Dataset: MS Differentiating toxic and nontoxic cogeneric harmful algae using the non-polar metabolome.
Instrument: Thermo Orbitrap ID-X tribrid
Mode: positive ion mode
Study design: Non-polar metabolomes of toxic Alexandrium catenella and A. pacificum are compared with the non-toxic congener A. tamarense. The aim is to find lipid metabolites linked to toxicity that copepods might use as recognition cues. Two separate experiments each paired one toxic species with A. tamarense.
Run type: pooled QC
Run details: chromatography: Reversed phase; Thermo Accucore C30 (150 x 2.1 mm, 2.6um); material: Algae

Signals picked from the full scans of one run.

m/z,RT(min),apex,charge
808.524,3.32,1.9e6,1
173.448,3.32,1.9e6,-
688.179,3.32,1.8e6,1
589.425,3.32,1.1e6,1
333.242,3.32,1.1e6,-
845.517,3.32,7.4e5,1
636.520,3.32,7.3e5,-
1400.983,3.33,2.1e6,1
740.546,3.33,1.7e6,1
465.514,3.33,1.0e6,-
636.462,3.33,6.5e5,-
686.182,3.34,4.2e6,-
878.569,3.34,2.8e6,1
816.598,3.34,1.8e6,1
736.513,3.34,1.7e6,1
698.499,3.34,9.0e5,-
855.594,3.34,8.5e5,-
626.215,3.34,7.4e5,-
762.531,3.34,7.3e5,-
804.598,3.34,6.5e5,-
629.418,3.35,3.5e6,1
816.562,3.35,2.7e6,1
740.531,3.35,1.9e6,1
640.515,3.35,1.7e6,1
652.494,3.35,1.5e6,1
834.540,3.35,1.2e6,-
862.541,3.35,6.9e5,-
466.518,3.35,5.4e5,-
447.347,3.36,1.8e6,1
645.470,3.36,5.7e5,1
903.667,3.37,4.7e6,1
590.445,3.37,9.7e5,1
684.541,3.37,9.6e5,1
821.517,3.37,8.7e5,1
492.405,3.37,8.2e5,1
798.588,3.38,3.5e6,1
824.646,3.38,1.1e6,1
928.599,3.38,7.9e5,1
534.452,3.38,6.1e5,1
754.619,3.38,6.1e5,1
